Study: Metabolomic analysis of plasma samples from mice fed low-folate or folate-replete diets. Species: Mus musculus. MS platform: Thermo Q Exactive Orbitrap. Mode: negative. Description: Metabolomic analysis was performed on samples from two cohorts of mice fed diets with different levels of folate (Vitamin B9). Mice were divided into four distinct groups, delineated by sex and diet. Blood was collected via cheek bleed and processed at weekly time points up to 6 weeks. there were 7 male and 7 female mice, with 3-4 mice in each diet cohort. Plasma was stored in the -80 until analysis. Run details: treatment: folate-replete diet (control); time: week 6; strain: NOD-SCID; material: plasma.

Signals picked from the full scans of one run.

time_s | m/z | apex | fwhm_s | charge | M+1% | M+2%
533 | 195.811 | 3.3e5 | 12 | - | - | -
533 | 199.805 | 2.4e5 | 10 | - | - | -
533 | 227.202 | 7.1e4 | 39 | - | - | -
533 | 127.020 | 5.4e4 | 5 | - | - | -
533 | 152.036 | 4.2e4 | 10 | - | - | -
534 | 197.808 | 4.3e5 | 12 | - | - | -
534 | 80.965 | 3.3e5 | 299 | - | - | -
534 | 74.025 | 1.6e5 | 13 | - | - | -
534 | 83.014 | 1.5e5 | 6 | - | - | -
534 | 321.083 | 7.9e4 | 14 | - | - | -
534 | 176.010 | 6.5e4 | 9 | - | - | -
534 | 253.218 | 5.5e4 | 8 | - | - | -
534 | 152.996 | 4.4e4 | 7 | - | - | -
534 | 85.009 | 4.3e4 | 17 | - | - | -
535 | 294.070 | 1.6e5 | 12 | - | - | -
535 | 226.049 | 1.1e5 | 9 | - | - | -
535 | 221.033 | 1.0e5 | 9 | - | - | -
535 | 214.019 | 8.1e4 | 12 | - | - | -
535 | 367.294 | 6.6e4 | 29 | - | - | -
535 | 350.032 | 5.9e4 | 9 | - | - | -
535 | 141.092 | 4.3e4 | 8 | - | - | -
536 | 162.070 | 3.2e5 | 13 | - | - | -
536 | 385.117 | 2.7e5 | 29 | - | - | -
536 | 367.087 | 1.7e5 | 15 | - | - | -
536 | 271.103 | 1.4e5 | 7 | - | - | -
536 | 427.073 | 1.2e5 | 28 | - | - | -
536 | 303.125 | 1.1e5 | 9 | - | - | -
536 | 162.077 | 1.0e5 | 15 | - | - | -
536 | 136.052 | 9.1e4 | 18 | - | - | -
536 | 166.039 | 8.8e4 | 10 | - | - | -
536 | 118.080 | 8.5e4 | 12 | - | - | -
536 | 248.973 | 6.9e4 | 17 | - | - | -
536 | 397.080 | 5.9e4 | 14 | - | - | -
537 | 197.023 | 2.8e5 | 12 | - | - | -
537 | 212.021 | 2.3e5 | 17 | - | - | -
537 | 155.060 | 1.6e5 | 12 | - | - | -
537 | 137.036 | 1.6e5 | 13 | - | - | -
537 | 110.072 | 9.9e4 | 25 | - | - | -
537 | 152.044 | 8.2e4 | 10 | - | - | -
537 | 411.166 | 7.6e4 | 8 | - | - | -
537 | 177.092 | 5.0e4 | 9 | - | - | -
537 | 78.959 | 4.9e4 | 8 | - | - | -
538 | 256.096 | 4.3e5 | 10 | 1 | 10 | -
538 | 387.166 | 4.1e5 | 9 | - | - | -
538 | 328.117 | 2.1e5 | 13 | - | - | -
538 | 112.052 | 1.6e5 | 14 | - | - | -
538 | 316.116 | 1.3e5 | 13 | - | - | -
538 | 190.018 | 1.3e5 | 13 | - | - | -
538 | 343.138 | 1.2e5 | 10 | - | - | -
538 | 299.025 | 8.0e4 | 9 | - | - | -
538 | 91.778 | 7.5e4 | 32 | - | - | -
538 | 122.086 | 5.4e4 | 10 | - | - | -
538 | 185.155 | 5.2e4 | 20 | - | - | -
540 | 188.021 | 3.4e5 | 13 | - | - | -
540 | 439.149 | 3.3e5 | 13 | - | - | -
540 | 334.126 | 2.4e5 | 16 | - | - | -
540 | 571.151 | 1.0e5 | 7 | - | - | -
540 | 436.161 | 9.3e4 | 8 | - | - | -
540 | 154.056 | 9.1e4 | 6 | - | - | -
540 | 342.112 | 6.2e4 | 13 | - | - | -
540 | 384.120 | 4.4e4 | 15 | - | - | -
541 | 177.041 | 2.3e5 | 15 | - | - | -
541 | 370.114 | 1.6e5 | 31 | - | - | -
541 | 167.058 | 1.1e5 | 33 | - | - | -
541 | 103.999 | 9.3e4 | 8 | - | - | -
541 | 214.997 | 7.8e4 | 18 | - | - | -
541 | 871.595 | 5.6e4 | 7 | - | - | -
542 | 130.051 | 4.0e5 | 13 | - | - | -
542 | 352.094 | 4.0e5 | 9 | - | - | -
542 | 83.014 | 2.2e5 | 9 | - | - | -
542 | 195.061 | 1.2e5 | 6 | - | - | -
542 | 520.158 | 1.1e5 | 13 | - | - | -
542 | 276.997 | 8.6e4 | 38 | - | - | -
542 | 288.121 | 8.3e4 | 8 | - | - | -
542 | 86.025 | 6.6e4 | 8 | - | - | -
543 | 212.066 | 1.9e5 | 10 | - | - | -
543 | 224.066 | 1.7e5 | 10 | - | - | -
543 | 310.115 | 1.6e5 | 12 | - | - | -
543 | 341.151 | 1.5e5 | 10 | - | - | -
543 | 161.009 | 8.7e4 | 15 | - | - | -
543 | 563.165 | 6.7e4 | 9 | - | - | -
543 | 85.010 | 5.1e4 | 27 | - | - | -
543 | 557.161 | 4.9e4 | 7 | - | - | -
543 | 194.961 | 4.5e4 | 9 | - | - | -
543 | 194.979 | 4.2e4 | 7 | - | - | -
544 | 92.048 | 3.3e5 | 10 | - | - | -
544 | 268.104 | 1.6e5 | 10 | - | - | -
544 | 264.161 | 1.1e5 | 70 | - | - | -
544 | 278.982 | 8.9e4 | 17 | - | - | -
544 | 182.965 | 7.3e4 | 30 | - | - | -
544 | 127.040 | 6.8e4 | 43 | - | - | -
544 | 125.018 | 5.2e4 | 8 | - | - | -
544 | 277.033 | 4.6e4 | 17 | - | - | -
545 | 463.094 | 1.7e5 | 23 | - | - | -
545 | 176.045 | 1.6e5 | 20 | - | - | -
545 | 216.810 | 1.2e5 | 8 | - | - | -
545 | 393.102 | 7.4e4 | 10 | - | - | -
545 | 280.237 | 6.8e4 | 13 | - | - | -
545 | 187.062 | 5.9e4 | 16 | - | - | -
545 | 88.012 | 4.9e4 | 9 | - | - | -
547 | 139.007 | 2.4e5 | 24 | - | - | -
547 | 195.811 | 2.3e5 | 10 | - | - | -
547 | 220.808 | 1.3e5 | 15 | - | - | -
547 | 303.922 | 1.3e5 | 9 | - | - | -
547 | 215.120 | 1.1e5 | 15 | - | - | -
547 | 261.060 | 7.4e4 | 8 | - | - | -
547 | 231.099 | 7.4e4 | 21 | - | - | -
548 | 125.025 | 3.3e5 | 22 | - | - | -
548 | 83.014 | 2.8e5 | 5 | - | - | -
548 | 215.019 | 2.5e5 | 16 | - | - | -
548 | 275.000 | 2.1e5 | 17 | - | - | -
548 | 215.050 | 1.3e5 | 12 | - | - | -
548 | 110.025 | 8.0e4 | 50 | - | - | -
548 | 300.113 | 7.8e4 | 13 | - | - | -
548 | 303.234 | 7.7e4 | 25 | - | - | -
548 | 222.805 | 6.9e4 | 9 | - | - | -
548 | 490.978 | 6.7e4 | 13 | - | - | -
548 | 128.973 | 6.7e4 | 7 | - | - | -
548 | 757.205 | 6.2e4 | 8 | - | - | -
548 | 159.030 | 6.2e4 | 22 | - | - | -
548 | 544.157 | 5.5e4 | 10 | - | - | -
549 | 174.829 | 3.0e5 | 14 | - | - | -
549 | 73.030 | 2.6e5 | 23 | - | - | -
549 | 205.053 | 1.7e5 | 30 | - | - | -
549 | 72.993 | 1.7e5 | 17 | - | - | -
549 | 97.030 | 1.6e5 | 24 | - | - | -
549 | 218.811 | 1.1e5 | 17 | - | - | -
549 | 169.834 | 1.1e5 | 7 | - | - | -
549 | 185.056 | 9.4e4 | 18 | - | - | -
549 | 214.811 | 9.3e4 | 16 | - | - | -
549 | 341.896 | 7.2e4 | 6 | - | - | -
549 | 247.130 | 6.2e4 | 12 | - | - | -
549 | 169.087 | 5.8e4 | 31 | - | - | -
549 | 122.025 | 3.7e4 | 8 | - | - | -
550 | 149.046 | 3.4e5 | 16 | - | - | -
550 | 239.023 | 2.0e5 | 15 | - | - | -
550 | 141.017 | 2.0e5 | 9 | - | - | -
550 | 176.826 | 1.5e5 | 12 | - | - | -
550 | 314.100 | 1.3e5 | 13 | - | - | -
550 | 148.991 | 1.2e5 | 18 | - | - | -
550 | 339.899 | 1.2e5 | 8 | - | - | -
550 | 255.822 | 1.1e5 | 7 | - | - | -
550 | 167.837 | 1.0e5 | 7 | - | - | -
550 | 221.013 | 9.9e4 | 20 | - | - | -
550 | 569.152 | 9.0e4 | 8 | - | - | -
550 | 116.973 | 8.8e4 | 10 | - | - | -
550 | 305.918 | 8.4e4 | 9 | - | - | -
550 | 235.041 | 7.8e4 | 10 | - | - | -
550 | 120.070 | 6.9e4 | 39 | - | - | -
550 | 257.820 | 5.9e4 | 12 | - | - | -
550 | 807.108 | 5.7e4 | 9 | - | - | -
550 | 257.034 | 5.7e4 | 8 | - | - | -
550 | 123.009 | 5.5e4 | 38 | - | - | -
550 | 285.027 | 4.1e4 | 9 | - | - | -
550 | 112.017 | 4.0e4 | 12 | - | - | -
551 | 127.051 | 4.4e5 | 6 | - | - | -
551 | 269.088 | 1.2e5 | 24 | - | - | -
551 | 390.145 | 1.1e5 | 17 | - | - | -
551 | 401.077 | 1.0e5 | 18 | - | - | -
551 | 381.102 | 1.0e5 | 6 | - | - | -
551 | 201.039 | 8.7e4 | 8 | - | - | -
551 | 307.085 | 8.6e4 | 17 | - | - | -
551 | 166.051 | 7.0e4 | 45 | - | - | -
551 | 127.021 | 6.9e4 | 7 | - | - | -
551 | 141.005 | 6.8e4 | 8 | - | - | -
551 | 284.033 | 5.6e4 | 22 | - | - | -
552 | 75.009 | 2.3e5 | 36 | - | - | -
552 | 153.017 | 2.1e5 | 13 | - | - | -
552 | 90.028 | 1.7e5 | 7 | - | - | -
552 | 218.807 | 1.0e5 | 14 | - | - | -
552 | 116.929 | 8.8e4 | 21 | - | - | -
552 | 120.038 | 6.8e4 | 10 | - | - | -
552 | 205.160 | 6.6e4 | 17 | - | - | -
552 | 842.562 | 6.5e4 | 106 | - | - | -
552 | 141.020 | 6.3e4 | 16 | - | - | -
552 | 253.218 | 6.1e4 | 17 | - | - | -
552 | 367.289 | 5.5e4 | 16 | - | - | -
552 | 735.222 | 5.5e4 | 14 | - | - | -
552 | 187.042 | 5.0e4 | 9 | - | - | -
553 | 554.160 | 4.2e5 | 32 | - | - | -
553 | 139.985 | 1.4e5 | 18 | - | - | -
553 | 347.076 | 9.6e4 | 20 | - | - | -
553 | 111.009 | 8.3e4 | 5 | - | - | -
553 | 265.020 | 7.3e4 | 27 | - | - | -
553 | 170.119 | 5.5e4 | 50 | - | - | -
555 | 145.055 | 2.7e5 | 10 | - | - | -
555 | 227.065 | 1.5e5 | 9 | - | - | -
555 | 118.981 | 1.4e5 | 22 | - | - | -
555 | 322.114 | 1.4e5 | 8 | - | - | -
555 | 300.121 | 1.3e5 | 20 | - | - | -
555 | 633.135 | 1.2e5 | 18 | - | - | -
555 | 534.160 | 9.0e4 | 5 | - | - | -
555 | 215.812 | 7.4e4 | 12 | - | - | -
555 | 249.047 | 6.9e4 | 6 | - | - | -
555 | 384.120 | 6.2e4 | 14 | - | - | -
555 | 278.929 | 6.1e4 | 6 | - | - | -
555 | 146.025 | 5.8e4 | 64 | - | - | -
556 | 535.157 | 3.8e5 | 7 | 1 | 29 | -
556 | 444.087 | 3.5e5 | 27 | - | - | -
556 | 239.065 | 3.3e5 | 9 | - | - | -
556 | 367.082 | 2.9e5 | 12 | - | - | -
556 | 280.926 | 7.7e4 | 7 | - | - | -
556 | 703.211 | 7.6e4 | 6 | - | - | -
556 | 331.125 | 7.0e4 | 6 | - | - | -
556 | 155.108 | 6.7e4 | 29 | - | - | -
556 | 213.050 | 6.2e4 | 9 | - | - | -
556 | 195.056 | 4.7e4 | 8 | - | - | -
556 | 149.010 | 4.3e4 | 6 | - | - | -
557 | 203.021 | 3.6e5 | 10 | - | - | -
557 | 128.997 | 2.8e5 | 226 | - | - | -
557 | 379.070 | 2.5e5 | 14 | - | - | -
557 | 333.112 | 2.2e5 | 8 | - | - | -
557 | 261.055 | 1.7e5 | 12 | - | - | -
557 | 288.076 | 1.5e5 | 7 | - | - | -
557 | 205.018 | 1.5e5 | 8 | - | - | -
557 | 403.103 | 1.4e5 | 8 | - | - | -
557 | 187.109 | 1.3e5 | 12 | - | - | -
557 | 145.017 | 1.3e5 | 10 | - | - | -
557 | 260.078 | 8.2e4 | 7 | - | - | -
557 | 161.010 | 6.4e4 | 46 | - | - | -
557 | 156.067 | 5.7e4 | 44 | - | - | -
557 | 158.127 | 5.0e4 | 59 | - | - | -
557 | 219.181 | 4.5e4 | 8 | - | - | -
558 | 181.029 | 4.3e5 | 13 | - | - | -
558 | 481.165 | 3.5e5 | 7 | 1 | 24 | -
558 | 360.012 | 3.1e5 | 10 | - | - | -
558 | 356.150 | 3.0e5 | 9 | 1 | 18 | -
558 | 495.165 | 2.7e5 | 9 | - | - | -
558 | 187.073 | 2.2e5 | 10 | - | - | -
558 | 238.987 | 2.1e5 | 14 | - | - | -
558 | 459.170 | 2.0e5 | 7 | - | - | -
558 | 329.088 | 2.0e5 | 7 | - | - | -
558 | 108.013 | 1.7e5 | 8 | - | - | -
558 | 549.057 | 1.5e5 | 9 | - | - | -
558 | 385.093 | 1.3e5 | 7 | - | - | -
558 | 79.957 | 1.3e5 | 3 | - | - | -
558 | 281.028 | 9.9e4 | 9 | - | - | -
558 | 310.113 | 9.6e4 | 10 | - | - | -
558 | 183.018 | 8.1e4 | 14 | - | - | -
558 | 393.102 | 7.9e4 | 6 | - | - | -
558 | 475.148 | 6.8e4 | 8 | - | - | -
558 | 101.072 | 6.3e4 | 9 | - | - | -
558 | 250.145 | 6.3e4 | 85 | - | - | -
558 | 494.168 | 6.1e4 | 7 | - | - | -
558 | 548.060 | 5.3e4 | 15 | - | - | -
558 | 141.092 | 5.1e4 | 44 | - | - | -
558 | 633.178 | 4.6e4 | 17 | - | - | -
559 | 146.059 | 4.3e5 | 10 | - | - | -
559 | 109.041 | 3.5e5 | 10 | - | - | -
559 | 125.036 | 2.4e5 | 13 | - | - | -
559 | 514.103 | 1.8e5 | 5 | - | - | -
559 | 188.104 | 1.1e5 | 12 | - | - | -
559 | 140.072 | 8.8e4 | 54 | - | - | -
559 | 378.074 | 7.9e4 | 9 | - | - | -
559 | 503.146 | 7.6e4 | 6 | - | - | -
559 | 82.030 | 6.4e4 | 10 | - | - | -
559 | 95.976 | 5.9e4 | 7 | - | - | -
559 | 170.046 | 4.8e4 | 14 | - | - | -
559 | 97.041 | 4.4e4 | 8 | - | - | -
559 | 843.563 | 4.2e4 | 8 | - | - | -
559 | 872.603 | 3.8e4 | 36 | - | - | -
559 | 84.046 | 3.7e4 | 12 | - | - | -
560 | 321.081 | 4.3e5 | 13 | - | - | -
560 | 202.073 | 3.7e5 | 10 | - | - | -
560 | 432.130 | 3.5e5 | 8 | 1 | 15 | -
560 | 460.110 | 3.2e5 | 7 | 1 | 15 | -
560 | 319.028 | 3.0e5 | 8 | 1 | 14 | -
560 | 124.002 | 3.0e5 | 10 | - | - | -
560 | 458.126 | 2.4e5 | 7 | - | - | -
560 | 308.033 | 1.3e5 | 8 | - | - | -
560 | 101.061 | 1.3e5 | 213 | - | - | -
560 | 438.985 | 1.3e5 | 7 | - | - | -
560 | 181.966 | 9.4e4 | 8 | - | - | -
560 | 866.561 | 7.1e4 | 9 | - | - | -
560 | 203.057 | 7.1e4 | 13 | - | - | -
560 | 168.016 | 5.8e4 | 6 | - | - | -
560 | 183.103 | 5.1e4 | 56 | - | - | -
560 | 436.114 | 4.4e4 | 6 | - | - | -
560 | 112.988 | 4.1e4 | 10 | - | - | -
560 | 170.083 | 3.7e4 | 54 | - | - | -
560 | 186.115 | 3.7e4 | 39 | - | - | -
562 | 309.110 | 4.5e5 | 12 | - | - | -
562 | 335.096 | 3.8e5 | 26 | - | - | -
562 | 439.056 | 2.4e5 | 8 | - | - | -
562 | 145.109 | 1.6e5 | 12 | - | - | -
562 | 166.018 | 1.1e5 | 12 | - | - | -
562 | 261.029 | 1.0e5 | 12 | - | - | -
562 | 337.090 | 9.3e4 | 12 | - | - | -
562 | 607.108 | 8.7e4 | 8 | - | - | -
562 | 491.124 | 8.7e4 | 13 | - | - | -
562 | 457.130 | 7.5e4 | 6 | - | - | -
562 | 145.098 | 7.5e4 | 12 | - | - | -
562 | 242.052 | 5.5e4 | 19 | - | - | -
562 | 586.053 | 5.3e4 | 5 | - | - | -
562 | 219.170 | 5.2e4 | 8 | - | - | -
562 | 201.020 | 4.3e4 | 12 | - | - | -
562 | 306.068 | 3.6e4 | 20 | - | - | -
563 | 142.999 | 3.7e5 | 12 | - | - | -
563 | 173.009 | 2.9e5 | 14 | - | - | -
563 | 492.120 | 2.5e5 | 12 | 1 | 21 | -
563 | 124.044 | 2.2e5 | 6 | - | - | -
563 | 487.179 | 2.1e5 | 10 | - | - | -
563 | 819.564 | 1.3e5 | 97 | - | - | -
563 | 124.015 | 1.1e5 | 17 | - | - | -
563 | 438.116 | 9.2e4 | 7 | - | - | -
563 | 319.079 | 9.1e4 | 9 | - | - | -
563 | 124.022 | 8.5e4 | 7 | - | - | -
563 | 482.092 | 7.2e4 | 9 | - | - | -
563 | 529.159 | 6.0e4 | 14 | - | - | -
563 | 364.038 | 5.7e4 | 14 | - | - | -
564 | 218.067 | 1.9e5 | 13 | - | - | -
564 | 543.017 | 1.6e5 | 16 | - | - | -
564 | 417.061 | 1.2e5 | 8 | - | - | -
564 | 564.999 | 1.1e5 | 15 | - | - | -
564 | 434.125 | 1.1e5 | 7 | - | - | -
564 | 208.986 | 7.2e4 | 26 | - | - | -
564 | 270.077 | 7.2e4 | 7 | - | - | -
564 | 117.056 | 5.6e4 | 27 | - | - | -
564 | 166.994 | 5.2e4 | 22 | - | - | -
564 | 362.079 | 4.1e4 | 7 | - | - | -
565 | 121.030 | 4.4e5 | 271 | - | - | -
565 | 377.087 | 2.2e5 | 20 | 1 | 22 | -
565 | 286.978 | 2.1e5 | 19 | - | - | -
565 | 396.007 | 1.7e5 | 15 | - | - | -
565 | 259.013 | 1.6e5 | 17 | - | - | -
565 | 111.020 | 5.8e4 | 14 | - | - | -
565 | 299.025 | 5.3e4 | 7 | - | - | -
565 | 307.068 | 4.8e4 | 8 | - | - | -
565 | 126.056 | 4.8e4 | 37 | - | - | -
566 | 87.045 | 2.9e5 | 15 | - | - | -
566 | 486.023 | 2.5e5 | 15 | - | - | -
566 | 646.051 | 1.6e5 | 12 | - | - | -
566 | 363.075 | 1.5e5 | 10 | - | - | -
566 | 300.040 | 1.5e5 | 13 | - | - | -
566 | 896.083 | 9.4e4 | 10 | - | - | -
566 | 485.026 | 6.6e4 | 15 | - | - | -
566 | 229.072 | 4.8e4 | 13 | - | - | -
566 | 398.004 | 4.8e4 | 15 | - | - | -
566 | 654.176 | 4.2e4 | 7 | - | - | -
566 | 128.008 | 3.8e4 | 10 | - | - | -
566 | 466.140 | 3.7e4 | 15 | - | - | -
567 | 624.069 | 2.3e5 | 9 | - | - | -
567 | 874.102 | 1.5e5 | 9 | - | - | -
567 | 793.050 | 9.4e4 | 12 | - | - | -
567 | 668.032 | 7.9e4 | 12 | - | - | -
567 | 773.064 | 6.5e4 | 7 | - | - | -
567 | 918.062 | 6.1e4 | 10 | - | - | -
567 | 135.045 | 5.3e4 | 38 | - | - | -
567 | 473.163 | 4.8e4 | 10 | - | - | -
567 | 168.990 | 4.8e4 | 15 | - | - | -
567 | 298.024 | 4.5e4 | 10 | - | - | -
569 | 165.020 | 4.4e5 | 21 | 1 | 12 | -
569 | 521.034 | 3.7e5 | 14 | 1 | 15 | 21
569 | 749.087 | 2.3e5 | 9 | 1 | 21 | -
569 | 374.038 | 8.4e4 | 10 | - | - | -
569 | 379.083 | 6.6e4 | 22 | - | - | -
569 | 411.984 | 6.5e4 | 15 | - | - | -
569 | 127.077 | 4.9e4 | 75 | - | - | -
569 | 626.065 | 4.9e4 | 9 | - | - | -
569 | 876.098 | 4.8e4 | 8 | - | - | -
569 | 898.077 | 4.8e4 | 7 | - | - | -
569 | 361.093 | 4.3e4 | 13 | - | - | -
570 | 113.036 | 3.6e5 | 13 | - | - | -
570 | 125.005 | 2.8e5 | 16 | - | - | -
570 | 124.014 | 2.4e5 | 14 | - | - | -
570 | 173.046 | 1.6e5 | 42 | - | - | -
570 | 114.936 | 1.6e5 | 254 | - | - | -
570 | 115.004 | 1.6e5 | 17 | - | - | -
570 | 771.068 | 1.5e5 | 10 | - | - | -
570 | 316.035 | 1.3e5 | 13 | - | - | -
570 | 396.020 | 8.4e4 | 13 | - | - | -
570 | 245.013 | 8.2e4 | 13 | - | - | -
570 | 461.157 | 8.1e4 | 14 | - | - | -
570 | 259.058 | 7.3e4 | 9 | - | - | -
570 | 95.025 | 6.9e4 | 9 | - | - | -
570 | 336.142 | 6.5e4 | 8 | - | - | -
570 | 152.036 | 4.8e4 | 32 | - | - | -
570 | 417.189 | 3.5e4 | 21 | - | - | -
571 | 257.078 | 1.8e5 | 10 | - | - | -
571 | 487.024 | 4.9e4 | 12 | - | - | -
571 | 409.100 | 4.8e4 | 7 | - | - | -
571 | 625.071 | 4.6e4 | 8 | - | - | -
571 | 310.130 | 4.3e4 | 8 | - | - | -
571 | 277.145 | 4.2e4 | 61 | - | - | -
571 | 123.992 | 4.1e4 | 15 | - | - | -
572 | 212.835 | 2.8e5 | 93 | - | - | -
572 | 391.104 | 1.1e5 | 13 | - | - | -
572 | 311.110 | 1.0e5 | 15 | - | - | -
572 | 267.073 | 9.9e4 | 13 | - | - | -
572 | 408.045 | 9.1e4 | 19 | - | - | -
572 | 123.057 | 6.5e4 | 157 | - | - | -
572 | 558.989 | 6.2e4 | 14 | - | - | -
572 | 125.014 | 5.8e4 | 9 | - | - | -
572 | 425.040 | 3.5e4 | 8 | - | - | -
573 | 418.001 | 2.9e5 | 19 | - | - | -
573 | 124.045 | 1.9e5 | 14 | - | - | -
573 | 266.089 | 1.7e5 | 12 | - | - | -
573 | 479.924 | 7.5e4 | 11 | - | - | -
573 | 243.018 | 6.8e4 | 11 | - | - | -
573 | 227.794 | 6.7e4 | 85 | - | - | -
